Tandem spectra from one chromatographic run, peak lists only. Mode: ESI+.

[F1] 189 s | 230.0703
over 30% at m/z 230.071	105.034	215.024	197.012.
10 to 30% at m/z 163.028	149.061	150.063	179.001	207.053	160.990.
up to 10% at m/z 106.036	225.064	181.039	212.099	77.038	145.015	151.066	117.000.

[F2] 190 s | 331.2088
over 30% at m/z 331.208.
10 to 30% at m/z 149.059.
up to 10% at m/z 329.200	230.069	285.078	105.031	181.043	261.186	179.004	171.083	230.045	311.174	209.117	227.131	299.990	225.074	150.059	112.997.

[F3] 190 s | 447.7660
over 30% at m/z 233.076	235.082	89.060	133.085	177.114	234.081	210.111	166.089	144.075	439.747.
10 to 30% at m/z 428.265	232.127	446.226	439.259	221.136	240.114	239.098	188.109.

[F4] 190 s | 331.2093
over 30% at m/z 331.209.
10 to 30% at m/z 149.059.
up to 10% at m/z 329.192	230.070	105.033	315.115	329.141	150.069	303.098	215.013	222.028	179.006	318.994	135.115	185.106	245.105	302.083	169.053.

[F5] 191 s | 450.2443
over 30% at m/z 450.241.
10 to 30% at m/z 447.743	133.086.
up to 10% at m/z 166.089	448.240	239.088	287.067	249.101	144.062	240.097	258.041	188.095	336.133	233.086	290.158	135.075	179.001	324.070.

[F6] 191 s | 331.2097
over 30% at m/z 331.209	149.060.
10 to 30% at m/z 150.061.
up to 10% at m/z 105.033	329.192	231.062	89.032	177.112	233.089	247.049	97.065	169.091	151.092	157.098	171.064	211.081	245.060	125.063.

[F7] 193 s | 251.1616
over 30% at m/z 251.161.
up to 10% at m/z 99.049	105.034	153.991	171.042	161.092	81.071	188.055	155.144	145.060	168.027	241.049	131.090	123.076	230.104	239.003	224.053	233.150.

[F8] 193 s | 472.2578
over 30% at m/z 472.258.
10 to 30% at m/z 233.078	261.112	265.137	232.129	133.087.
up to 10% at m/z 461.277	197.016	470.274	166.086	461.782	177.102	149.058	89.061	355.026	265.171	366.198	462.266.

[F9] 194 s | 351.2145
over 30% at m/z 351.213.
10 to 30% at m/z 349.200	349.162.
up to 10% at m/z 229.043	333.198	293.128	235.086	285.060	102.058	197.065	230.070	240.093	89.062	166.101	193.139	195.102	239.095	291.124.

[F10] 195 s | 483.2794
over 30% at m/z 89.059	133.085	177.114	166.091	188.102.
10 to 30% at m/z 254.144	210.115	144.075	232.127	276.150	273.065	111.073	480.784	221.139	102.070.
up to 10% at m/z 472.271	229.056	481.299.

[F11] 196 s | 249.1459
over 30% at m/z 249.145.
10 to 30% at m/z 123.041.
up to 10% at m/z 193.061	172.111	194.158	116.982	230.968	209.085	149.095	189.080	247.076	197.007	206.937	229.089.

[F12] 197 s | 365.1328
over 30% at m/z 365.136.
up to 10% at m/z 363.174	167.068	285.068	149.060	197.014	223.098	251.125	167.116	234.083	298.096	234.951	293.143	180.058	276.081	83.056	110.062	178.998.

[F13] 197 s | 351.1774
over 30% at m/z 235.093	349.192	293.137.
10 to 30% at m/z 349.169	285.061	334.211	239.054	349.020	268.081	333.210	251.082	251.131	277.074	317.189	197.012	129.048.
up to 10% at m/z 128.076	163.031.

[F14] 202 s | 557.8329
over 30% at m/z 557.829	89.059	549.320	133.089.
10 to 30% at m/z 549.819	177.114	276.162	555.290	210.117	144.086	243.125	371.086	349.185	259.084	550.815	350.172	351.173	538.342.

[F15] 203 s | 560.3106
over 30% at m/z 560.310.
10 to 30% at m/z 557.840.
up to 10% at m/z 133.089	549.824	89.061	558.334	549.318	557.308	232.131	337.109	351.195	166.092	254.144	233.080	144.080	188.111	227.120	298.164.

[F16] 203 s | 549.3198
over 30% at m/z 337.105.
10 to 30% at m/z 233.076	338.107.
up to 10% at m/z 144.077	188.103	177.111	166.090	133.086	89.061	232.131	339.111	254.144	210.130	546.872	309.186	80.055	175.045	234.084.

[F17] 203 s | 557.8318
over 30% at m/z 232.123	549.831	133.085	549.319	89.060	546.837	557.827	183.077	339.108	365.140	556.293.
10 to 30% at m/z 309.192	555.204	179.029	374.044	155.104	367.220	417.479.

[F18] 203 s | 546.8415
over 30% at m/z 337.104.
10 to 30% at m/z 338.105	233.077	133.082.
up to 10% at m/z 89.060	544.799	91.074	407.057	188.104	335.176.

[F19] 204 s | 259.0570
over 30% at m/z 259.055	204.062	242.141	177.128	94.075	143.089	203.055	131.937.
10 to 30% at m/z 215.063	213.075	217.021	228.068	227.788	105.032	178.990	235.043	173.113	215.019.

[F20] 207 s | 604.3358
over 30% at m/z 604.335.
10 to 30% at m/z 601.858	602.365.
up to 10% at m/z 289.103	337.103	133.085	593.347	601.326	89.059	254.145	144.075	393.147	201.986	177.109	365.135	593.777	323.088	149.064.

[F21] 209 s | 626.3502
over 30% at m/z 626.355.
10 to 30% at m/z 623.878	624.375.
up to 10% at m/z 593.324	89.062	133.085	623.338	468.249	344.170	198.083	470.266	615.860	469.240	144.075	175.099	337.105	615.361	166.088.

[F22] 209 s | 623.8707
over 30% at m/z 468.245	622.025	133.088	89.058	623.872	594.336	199.123	593.334	311.150	338.125	361.053	203.059	307.157	177.115	284.693	309.162.
10 to 30% at m/z 175.097	469.262.

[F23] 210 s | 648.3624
over 30% at m/z 337.105	648.364.
10 to 30% at m/z 338.106	645.887	646.384.
up to 10% at m/z 89.060	133.085	637.372	335.185	365.144	149.059	117.091	367.202	254.138	333.169	551.329	233.077	309.045.

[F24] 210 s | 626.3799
over 30% at m/z 89.060	133.085	177.110	468.250.
10 to 30% at m/z 309.193	155.102	243.148	221.139	199.126	309.172	102.070	310.143	593.327	151.038	353.204	131.064	344.171	193.850.

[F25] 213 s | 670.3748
over 30% at m/z 670.371.
10 to 30% at m/z 667.894	668.409	410.157	89.063	480.284	199.125	355.133	140.049	133.080.
up to 10% at m/z 80.055	306.041	363.195	405.180	411.167	447.174	233.071	487.268.

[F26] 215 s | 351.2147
over 30% at m/z 351.213.
10 to 30% at m/z 349.199	349.164.
up to 10% at m/z 149.059	307.802	349.106	280.815	197.121	152.073	290.020	335.204	311.116	213.966	334.243	338.123	265.191	267.052	281.167.

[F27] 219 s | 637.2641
over 30% at m/z 637.261.
10 to 30% at m/z 468.254	594.338	593.338	337.107.
up to 10% at m/z 344.175	405.996	385.836	327.102	336.182	344.094	635.320	297.164	427.093	233.068	528.256	162.101	217.047.

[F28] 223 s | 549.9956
over 30% at m/z 337.106.
10 to 30% at m/z 338.108	133.086	177.113.
up to 10% at m/z 233.070	338.070	339.119	526.994	181.051	547.307	134.091	546.972	258.034	547.268	221.130	249.109	422.244	188.098.

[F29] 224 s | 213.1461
over 30% at m/z 213.145	150.062.
10 to 30% at m/z 130.085	125.860	194.168	106.035	95.053	105.031	137.124	190.073	136.118	135.115	149.936	94.074.
up to 10% at m/z 149.058	183.086	202.126	95.087.

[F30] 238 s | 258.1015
over 30% at m/z 258.101	197.013	215.024.
10 to 30% at m/z 105.034	179.002	197.084	163.076	164.080.
up to 10% at m/z 191.060	206.088	209.073	240.134	160.992	117.093	154.078	189.043	106.039	139.072.

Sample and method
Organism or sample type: Homo sapiens
MS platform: maXis
Preparation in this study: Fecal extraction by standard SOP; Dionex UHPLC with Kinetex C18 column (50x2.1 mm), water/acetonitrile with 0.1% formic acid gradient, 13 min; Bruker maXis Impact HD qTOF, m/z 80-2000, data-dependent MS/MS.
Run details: material: feces
Data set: Danone fermentation study
Accession: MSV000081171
